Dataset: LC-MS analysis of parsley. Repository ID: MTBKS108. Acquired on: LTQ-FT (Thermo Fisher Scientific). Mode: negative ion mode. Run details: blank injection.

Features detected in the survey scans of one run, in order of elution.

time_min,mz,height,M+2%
100.43,481.781,2.7e3,-
100.43,560.762,2.6e3,-
100.47,443.224,1.3e4,37
100.47,690.891,5.5e3,-
100.47,1354.021,3.4e3,-
100.47,444.973,2.8e3,-
100.51,457.203,4.5e3,-
100.51,1125.889,4.1e3,-
100.55,444.245,1.6e4,-
100.55,847.077,4.3e3,-
100.60,429.245,1.7e4,-
100.60,454.274,1.6e4,-
100.60,794.478,1.3e4,-
100.60,421.263,7.3e3,-
100.60,461.235,5.0e3,-
100.60,438.253,3.7e3,-
100.60,408.268,2.9e3,-
100.64,411.234,1.9e4,-
100.64,742.475,1.3e4,-
100.64,614.144,5.7e3,-
100.64,440.287,4.6e3,-
100.64,389.273,3.7e3,-
100.64,271.228,2.9e3,-
100.68,610.571,4.3e3,-
100.68,456.264,3.3e3,-
100.72,1381.762,4.2e3,-
100.72,285.243,4.1e3,-
100.72,839.172,3.9e3,-
100.72,403.252,3.8e3,-
100.72,894.945,3.8e3,-
100.72,483.725,3.7e3,-
100.72,480.494,3.1e3,-
100.72,519.590,2.8e3,-
100.72,345.453,2.8e3,-
100.72,442.284,2.7e3,-
100.72,502.481,2.6e3,-
100.76,444.245,1.8e4,-
100.76,796.474,5.0e3,-
100.76,408.287,3.2e3,-
100.76,455.279,3.2e3,-
100.76,482.428,2.7e3,-
100.76,693.516,2.7e3,-
100.76,439.273,2.6e3,-
100.80,691.398,9.2e3,-
100.80,707.466,7.5e3,-
100.80,446.243,7.2e3,-
100.80,516.976,6.6e3,-
100.80,795.481,6.3e3,-
100.80,379.244,5.2e3,-
100.80,494.970,4.6e3,-
100.80,614.137,4.5e3,-
100.80,655.422,4.1e3,-
100.80,841.134,3.2e3,-
100.80,613.696,3.2e3,-
100.84,701.427,8.3e3,-
100.84,412.237,3.7e3,-
100.84,430.247,3.3e3,-
100.84,559.454,3.3e3,-
100.84,517.225,2.9e3,-
100.89,677.027,5.5e3,-
100.89,481.137,5.4e3,-
100.89,690.922,5.3e3,-
100.89,552.739,4.8e3,-
100.89,1122.375,4.6e3,-
100.89,518.840,4.5e3,-
100.89,475.214,4.5e3,-
100.89,482.104,3.8e3,-
100.93,413.231,6.9e3,-
100.93,425.240,6.5e3,-
100.93,521.220,6.5e3,-
100.93,467.232,6.1e3,-
100.93,1120.627,6.1e3,-
100.93,562.076,5.9e3,-
100.93,1124.129,5.7e3,-
100.93,552.730,5.6e3,-
100.93,789.622,4.2e3,-
100.97,531.249,9.7e3,-
100.97,519.215,7.4e3,-
100.97,614.151,6.5e3,-
100.97,1127.653,5.3e3,-
100.97,496.350,5.3e3,-
100.97,457.203,4.0e3,-
100.97,408.269,3.7e3,-
100.97,502.489,3.2e3,-
100.97,345.461,3.0e3,-
100.97,520.718,3.0e3,-
100.97,471.264,2.8e3,-
100.97,921.216,2.7e3,-
100.97,671.969,2.7e3,-
101.01,523.217,2.9e3,-
101.05,440.287,5.7e3,-
101.05,442.266,3.2e3,-
101.09,455.268,7.4e3,-
101.09,1105.459,3.5e3,-
101.13,614.153,5.5e3,-
101.13,966.133,3.2e3,-
101.18,552.747,3.9e3,-
101.22,576.325,3.2e3,-
101.22,455.279,2.8e3,-
101.26,440.287,6.5e3,-
101.26,614.142,4.5e3,-
101.26,708.470,3.7e3,-
101.26,400.255,3.4e3,-
101.30,407.284,1.4e4,-
101.30,408.269,4.2e3,-
101.30,463.274,3.5e3,-
101.30,430.248,3.4e3,-
101.30,485.253,2.8e3,-
101.34,747.528,2.8e3,-
101.34,457.203,2.7e3,-
101.39,297.244,8.1e3,-
101.47,444.246,2.0e4,-
101.51,446.243,7.0e3,-
101.55,552.754,4.3e3,-
101.55,779.535,3.4e3,-
101.60,454.275,2.1e4,-
101.68,614.129,5.6e3,-
101.68,690.896,5.2e3,-
101.68,710.543,3.8e3,-
101.68,502.473,2.8e3,-
101.72,443.224,8.2e3,-
101.72,517.226,2.8e3,-
101.76,741.530,3.9e3,-
101.76,337.206,3.0e3,-
101.81,440.287,6.3e3,-
101.81,615.797,3.1e3,-
101.81,597.314,2.8e3,-
101.85,744.954,6.1e3,-
101.85,253.254,5.8e3,-
101.85,552.744,3.3e3,-
101.85,518.265,2.9e3,-
101.89,454.274,2.1e4,-
101.93,407.266,1.9e4,-
101.93,691.519,3.3e3,-
101.93,576.325,2.8e3,-
101.93,701.558,2.8e3,-
101.97,723.527,2.3e4,9
101.97,719.569,5.6e3,-
101.97,614.134,5.1e3,-
101.97,690.897,4.8e3,-
101.97,733.548,4.6e3,-
101.97,675.524,2.7e3,-
101.97,789.593,2.6e3,-
102.02,1105.442,3.8e3,-
102.02,1343.907,3.3e3,-
102.06,315.254,3.7e4,-
102.06,454.274,2.2e4,-
102.06,957.837,1.1e4,24
102.06,527.290,6.5e3,-
102.06,614.146,5.7e3,-
102.06,552.732,4.4e3,-
102.06,1381.788,4.0e3,-
102.06,789.610,3.8e3,-
102.06,520.341,3.7e3,-
102.06,408.287,3.4e3,-
102.06,755.508,3.2e3,-
102.06,921.207,2.7e3,-
102.10,440.287,7.8e3,-
102.10,449.313,7.1e3,-
102.10,408.269,4.2e3,-
102.10,584.356,3.0e3,-
102.14,690.913,5.4e3,-
102.19,471.265,4.2e3,-
102.19,711.537,3.5e3,-
102.23,709.540,1.1e4,-
102.23,766.560,8.2e3,-
102.23,643.319,3.9e3,-
102.23,552.742,3.6e3,-
102.27,614.159,5.0e3,-
102.27,690.927,4.7e3,-
102.27,1381.815,3.8e3,-
102.27,521.259,3.2e3,-
102.27,789.628,3.2e3,-
102.31,742.507,8.5e3,-
102.31,451.292,6.6e3,-
102.31,515.300,3.9e3,-
102.31,843.535,3.1e3,-
102.31,442.284,3.1e3,-
102.35,453.271,1.3e5,-
102.39,651.302,3.4e3,-
102.43,583.353,1.2e4,-
102.43,446.243,9.5e3,-
102.43,689.574,6.4e3,-
102.48,444.246,2.7e4,-
102.48,519.337,7.2e3,-
102.48,518.266,4.0e3,-
102.48,408.269,3.6e3,-
102.48,479.324,3.0e3,-
102.56,574.329,8.5e3,-
102.56,443.260,4.3e3,-
102.56,1348.941,3.7e3,-
102.56,455.279,2.6e3,-
102.60,503.209,7.4e3,-
102.60,614.166,4.2e3,-
102.60,345.265,3.8e3,-
102.60,690.938,3.7e3,-
102.60,574.322,3.5e3,-
102.65,443.242,1.6e5,-
102.65,399.252,1.4e4,-
102.65,633.291,5.5e3,-
102.65,758.528,4.0e3,-
102.65,552.737,3.9e3,-
102.65,789.626,3.1e3,-
102.65,475.214,2.8e3,-
102.69,445.239,6.0e4,6
102.69,517.261,2.0e4,-
102.69,765.557,1.6e4,-
102.69,441.263,1.4e4,-
102.69,469.295,6.9e3,-
102.69,1019.820,2.8e3,-
102.73,397.255,3.9e4,-
102.73,299.259,3.6e4,-
102.73,454.274,1.9e4,-
102.73,690.929,4.2e3,-
102.73,442.284,3.5e3,-
102.77,707.533,3.4e4,-
102.77,941.842,2.0e4,19
102.77,661.545,8.6e3,-
102.77,701.541,3.6e3,-
102.77,408.287,3.4e3,-
102.77,471.292,2.7e3,-
102.81,521.259,3.8e3,-
102.81,703.574,2.7e3,-
102.86,505.376,1.0e4,-
102.86,513.238,7.0e3,-
102.90,398.258,7.5e3,-
102.90,424.274,4.5e3,-
102.94,441.281,1.4e4,-
102.94,614.150,4.8e3,-
102.94,690.578,3.3e3,-
102.98,573.324,4.2e4,-
102.98,440.287,7.8e3,-
102.98,400.255,2.8e3,-
103.03,445.240,5.7e4,-
103.03,501.285,3.2e3,-
103.07,756.531,9.4e3,-
103.07,505.207,3.2e3,-
103.11,454.275,1.9e4,-
103.11,575.321,1.6e4,-
103.11,601.347,3.3e3,-
103.11,584.357,2.7e3,-
103.11,442.266,2.7e3,-
103.19,552.721,3.9e3,-
103.19,408.269,3.2e3,-
103.24,513.303,8.2e3,-
103.24,614.134,4.7e3,-
103.24,466.303,3.3e3,-
103.24,789.600,3.2e3,-
103.24,1381.766,3.0e3,-
103.28,761.598,4.7e3,-
103.28,339.200,3.8e3,-
103.32,747.546,6.3e3,-
103.32,521.259,5.4e3,-
103.32,635.288,3.1e3,-
103.36,614.158,4.9e3,-
103.36,498.348,4.2e3,-
103.36,552.743,3.8e3,-
103.36,885.611,2.9e3,-
103.36,502.495,2.8e3,-
103.36,601.342,2.6e3,-
103.41,519.259,8.5e3,-
103.41,471.265,6.6e3,-
103.41,408.269,3.5e3,-
103.41,515.282,3.1e3,-
103.45,506.379,2.9e3,-
103.45,577.228,2.6e3,-
103.49,265.148,3.4e4,-
103.49,673.422,9.2e3,-
103.49,907.731,4.9e3,-
103.49,442.284,3.5e3,-
103.58,690.906,3.7e3,-
103.58,442.266,2.9e3,-
103.62,470.262,4.0e4,7
103.62,446.243,9.3e3,-
103.62,440.287,7.5e3,-
103.66,614.142,3.8e3,-
103.71,265.148,2.7e4,-
103.71,544.281,8.6e3,-
103.71,908.734,3.2e3,-
103.75,522.366,7.1e3,-
103.83,511.230,3.2e3,-
103.83,1381.805,3.0e3,-
103.88,614.149,4.3e3,-
103.88,690.916,4.0e3,-
103.88,552.735,3.6e3,-
103.92,755.528,2.1e4,-
103.92,600.343,1.9e4,-
103.96,552.755,3.0e3,-
104.01,440.287,7.8e3,-
104.01,614.185,3.6e3,-
104.05,681.543,4.4e3,-
104.05,614.156,4.2e3,-
104.05,737.518,3.9e3,-
104.09,690.924,4.3e3,-
104.09,498.348,3.9e3,-
104.09,552.741,3.5e3,-
104.09,1381.814,3.0e3,-
104.09,707.579,3.0e3,-
104.14,495.347,3.6e4,-
104.14,574.329,7.2e3,-
104.14,614.175,3.5e3,-
104.18,381.260,5.2e3,-
104.23,752.573,4.8e3,-
104.23,552.748,3.0e3,-
104.23,442.267,2.9e3,-
104.27,485.283,5.5e4,4
104.27,601.348,4.8e3,-
104.27,614.166,4.0e3,-
104.27,690.936,3.8e3,-
104.27,398.258,2.8e3,-
104.27,1381.846,2.8e3,-
104.31,565.342,5.8e3,-
104.31,471.274,4.6e3,-
104.31,706.564,3.4e3,-
104.35,443.260,5.4e3,-
104.35,649.519,3.5e3,-
104.35,574.322,3.1e3,-
104.40,497.344,1.3e4,-
104.40,446.243,3.4e3,-
104.53,687.578,1.5e5,-
104.53,753.566,3.9e3,-
104.58,782.547,8.0e3,-
104.58,442.284,3.0e3,-
104.62,680.550,4.4e4,-
104.62,778.588,3.3e3,-
104.66,555.314,2.9e3,-
104.66,576.326,2.8e3,-
104.71,677.549,3.2e5,35
104.71,688.582,6.2e4,-
104.71,429.214,9.1e3,-
104.71,454.275,5.2e3,-
104.71,706.576,4.7e3,-
104.71,552.719,3.1e3,-
104.75,444.246,6.8e3,-
104.75,468.282,4.3e3,-
104.75,614.134,4.2e3,-
104.75,690.897,3.9e3,-
104.75,783.550,3.3e3,-
104.79,748.549,2.8e3,-
104.79,506.380,2.8e3,-
104.88,705.573,2.5e4,-
104.88,446.243,3.0e3,-
104.88,442.285,2.7e3,-
104.93,595.967,6.8e3,-
105.06,552.725,3.5e3,-
105.29,190.929,4.8e3,-
105.34,235.926,2.9e3,-
105.50,190.928,8.3e3,-
105.50,891.578,2.7e3,15
105.55,235.926,3.9e3,-
105.55,353.849,3.8e3,-
105.55,307.856,2.9e3,-
105.55,484.794,2.6e3,-
105.60,614.147,2.7e3,-
